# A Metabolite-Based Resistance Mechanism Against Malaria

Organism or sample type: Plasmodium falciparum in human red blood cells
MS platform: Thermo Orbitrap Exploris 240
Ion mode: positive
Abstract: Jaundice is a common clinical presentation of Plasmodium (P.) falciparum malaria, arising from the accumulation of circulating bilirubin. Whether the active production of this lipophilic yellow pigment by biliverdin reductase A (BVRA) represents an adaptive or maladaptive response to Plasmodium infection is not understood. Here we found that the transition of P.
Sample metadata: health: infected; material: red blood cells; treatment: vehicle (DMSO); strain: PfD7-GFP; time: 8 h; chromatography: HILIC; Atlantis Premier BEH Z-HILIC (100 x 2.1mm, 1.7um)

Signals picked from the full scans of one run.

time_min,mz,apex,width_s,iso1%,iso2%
8.35,721.0535,7.0e4,6,-,-
8.35,342.0436,6.2e4,7,-,-
8.36,80.9476,2.4e5,3,-,-
8.38,718.0206,2.0e5,4,-,-
8.38,716.0236,1.8e5,4,-,-
8.38,720.0176,1.8e5,4,-,-
8.38,722.0148,9.3e4,4,-,-
8.38,714.0268,8.9e4,4,-,-
8.38,290.0018,8.5e4,4,-,-
8.38,343.0049,7.0e4,4,-,-
8.38,288.0047,5.8e4,4,-,-
8.42,256.8202,4.9e5,5,-,-
8.42,254.8232,3.9e5,5,-,-
8.42,372.7372,3.7e5,4,-,-
8.42,374.7343,2.9e5,5,-,-
8.42,258.8172,2.7e5,5,-,-
8.42,318.7727,2.6e5,4,-,-
8.42,370.7402,1.7e5,4,-,-
8.42,757.6639,1.5e5,3,-,-
8.42,767.5740,1.4e5,3,-,-
8.42,752.7082,1.3e5,4,-,-
8.42,759.6606,1.2e5,3,-,-
8.42,376.7313,1.2e5,5,-,-
8.42,747.7528,1.2e5,4,-,-
8.42,769.5714,1.2e5,3,-,-
8.42,760.6221,1.2e5,3,-,-
8.42,764.6158,1.1e5,3,-,-
8.42,755.6667,1.1e5,3,-,-
8.42,772.5299,1.1e5,3,-,-
8.42,750.7111,1.1e5,3,-,-
8.42,770.5330,1.0e5,3,-,-
8.42,765.5775,1.0e5,3,-,-
8.42,96.9215,9.7e4,9,-,-
8.42,754.7053,9.7e4,4,-,-
8.42,780.4439,7.9e4,4,-,-
8.42,771.5686,6.9e4,3,-,-
8.44,326.8045,4.9e5,4,-,-
8.44,382.7659,4.2e5,4,-,-
8.44,200.8588,3.9e5,5,-,-
8.44,440.7245,3.8e5,4,-,-
8.44,140.9032,3.8e5,6,-,-
8.44,488.6541,3.2e5,3,-,-
8.44,442.7214,3.0e5,4,-,-
8.44,434.6898,3.0e5,4,-,-
8.44,490.6512,2.9e5,3,-,-
8.44,428.6986,2.8e5,4,-,-
8.44,380.7689,2.6e5,4,-,-
8.44,384.7630,2.5e5,4,-,-
8.44,492.6483,2.2e5,3,-,-
8.44,436.6867,1.1e5,3,-,-
8.44,328.8017,1.1e5,4,-,-
8.44,65.0126,7.8e4,4,-,-
8.44,142.9003,7.4e4,6,-,-
8.44,389.2501,6.0e4,18,-,-
8.45,528.7691,5.2e5,5,-,-
8.45,458.7849,5.1e5,5,-,-
8.45,450.7532,4.4e5,4,-,-
8.45,404.8205,3.9e5,5,-,-
8.45,394.7917,3.9e5,4,-,-
8.45,264.8519,3.8e5,4,-,-
8.45,526.7720,3.7e5,5,-,-
8.45,105.0420,3.7e5,11,-,-
8.45,150.9320,3.3e5,6,-,-
8.45,266.8490,3.0e5,4,-,-
8.45,518.7402,3.0e5,4,-,-
8.45,472.8077,2.9e5,4,-,-
8.45,336.8332,2.9e5,5,-,-
8.45,210.8875,2.9e5,6,-,-
8.45,448.7561,2.7e5,4,-,-
8.45,452.7502,2.7e5,4,-,-
8.45,462.7790,2.6e5,4,-,-
8.45,508.7117,2.3e5,4,-,-
8.45,520.7374,2.3e5,6,-,-
8.45,516.7433,2.2e5,4,-,-
8.45,654.7149,2.1e5,4,-,-
8.45,278.8747,1.8e5,5,-,-
8.45,576.6989,1.7e5,4,-,-
8.45,588.7246,1.7e5,4,-,-
8.45,250.1771,1.6e5,4,-,-
8.45,584.7305,1.5e5,3,-,-
8.45,121.9741,1.5e5,8,-,-
8.45,722.7025,1.4e5,4,-,-
8.45,123.9711,7.0e4,7,-,-
8.47,604.7881,5.1e5,5,-,-
8.47,104.0703,4.8e5,10,-,-
8.47,674.7722,3.9e5,6,-,-
8.47,315.0955,3.6e5,4,-,-
8.47,672.7754,3.4e5,5,-,-
8.47,596.7564,3.2e5,4,-,-
8.47,594.7594,2.9e5,4,-,-
8.47,346.8621,2.6e5,5,-,-
8.47,414.8493,2.5e5,6,-,-
8.47,530.7660,2.5e5,4,-,-
8.47,664.7436,2.3e5,4,-,-
8.47,540.7948,2.2e5,5,-,-
8.47,662.7463,2.1e5,4,-,-
8.47,608.7820,1.9e5,5,-,-
8.47,732.7309,1.9e5,4,-,-
8.47,482.8361,1.7e5,6,-,-
8.47,598.7533,1.7e5,4,-,-
8.47,666.7403,1.4e5,4,-,-
8.47,730.7336,1.3e5,4,-,-
8.47,140.0679,9.7e4,7,-,-
8.47,443.3334,9.4e4,12,-,-
8.47,82.0261,8.5e4,10,-,-
8.47,744.7567,8.0e4,4,-,-
8.47,734.7277,7.3e4,5,-,-
8.47,399.3072,6.5e4,15,-,-
8.47,220.9236,6.3e4,7,-,-
8.47,754.7862,5.7e4,6,-,-
8.48,226.9431,4.7e5,5,-,-
8.48,740.7626,2.6e5,6,-,-
8.48,818.7787,2.6e5,6,23,59
8.48,742.7595,2.1e5,5,-,-
8.48,132.0029,2.1e5,8,-,-
8.48,550.8236,1.7e5,4,-,-
8.48,808.7497,1.7e5,4,-,-
8.48,810.7468,1.6e5,5,-,-
8.48,135.0025,1.5e5,9,-,-
8.48,65.0126,1.2e5,4,-,-
8.48,618.8105,1.1e5,6,-,-
8.48,226.9334,1.0e5,3,-,-
8.48,676.7698,1.0e5,6,-,-
8.48,878.7335,9.7e4,4,-,-
8.48,281.9039,6.3e4,10,-,-
8.48,64.0137,6.2e4,7,-,-
8.50,750.7913,3.8e5,6,-,-
8.50,752.7883,2.6e5,6,-,-
8.50,64.0167,1.4e5,9,-,-
8.50,61.8735,7.4e4,5,-,-
8.50,417.8784,7.3e4,16,-,-
8.50,487.3594,6.8e4,10,-,-
8.50,888.7632,6.6e4,6,-,-
8.50,876.7368,6.0e4,9,-,-
8.52,770.8489,5.2e5,8,16,-
8.52,896.7945,1.6e5,6,36,38
8.52,87.0438,7.7e4,12,-,-
8.52,799.8280,7.2e4,7,-,-
8.52,267.9775,6.6e4,7,-,-
8.53,828.8074,2.9e5,8,29,42
8.53,270.9772,1.2e5,7,-,-
8.53,158.9675,1.1e5,7,-,-
8.53,886.7655,1.1e5,6,-,-
8.53,166.0857,8.0e4,7,-,-
8.53,349.1827,7.8e4,12,-,-
8.53,736.8549,6.7e4,3,-,-
8.53,385.2916,6.3e4,15,-,-
8.53,794.8143,6.3e4,6,-,-
8.55,132.1016,4.0e5,14,-,-
8.55,838.8359,2.9e5,6,20,-
8.55,833.8220,8.8e4,5,-,-
8.56,261.1303,4.6e5,18,11,-
8.56,242.9249,2.3e5,21,-,-
8.56,349.8912,1.2e5,16,-,-
8.56,331.2084,8.4e4,21,-,-
8.56,429.3177,7.1e4,15,-,-
8.58,320.1323,2.4e5,7,14,-
8.58,88.0754,1.7e5,13,-,-
8.58,305.1563,1.4e5,17,17,-
8.59,341.2655,8.4e4,16,-,-
8.61,217.1042,4.7e5,14,8,-
8.61,273.1667,1.1e5,26,-,-
8.61,299.1823,7.8e4,20,-,-
8.61,182.0896,7.5e4,11,-,-
8.61,139.0475,6.4e4,8,-,-
8.62,173.0780,2.8e5,20,7,-
8.62,250.0407,2.2e5,7,-,-
8.62,252.0377,8.0e4,8,-,-
8.64,132.1016,4.6e5,18,-,-
8.64,144.1016,3.5e5,7,7,-
8.64,446.8868,8.2e4,16,-,-
8.64,215.1249,8.0e4,20,-,-
8.64,103.1227,6.8e4,25,-,-
8.66,194.1172,4.4e5,23,-,-
8.66,378.8996,8.5e4,18,-,-
8.69,306.8941,5.9e4,21,-,-
8.70,130.1587,2.9e5,12,-,-
8.70,232.8962,8.9e4,13,-,-
8.72,305.1476,3.9e5,10,11,38
8.72,283.1259,1.0e5,6,-,-
8.72,69.0446,7.3e4,60,-,-
8.75,112.0948,1.1e5,59,-,-
8.75,145.1696,9.5e4,62,-,-
8.75,118.1224,6.5e4,59,-,-
8.76,102.1275,2.4e5,16,-,-
8.76,166.0859,8.0e4,20,-,-
8.78,162.9067,6.7e4,13,-,-
8.79,187.1073,4.9e5,7,10,-
8.79,195.1225,2.4e5,19,-,-
8.79,100.1118,1.6e5,20,-,-
8.79,158.9637,8.0e4,6,-,-
8.79,343.1969,7.5e4,12,-,-
8.79,414.2340,5.9e4,12,-,-
8.81,245.1063,4.6e5,12,11,4
8.81,118.0860,4.6e5,22,-,-
8.81,113.1071,4.4e5,21,-,-
8.81,274.0852,1.5e5,11,14,-
8.81,184.0899,8.1e4,14,-,-
8.83,115.1227,5.1e5,17,-,-
8.83,230.0954,2.8e5,8,11,-
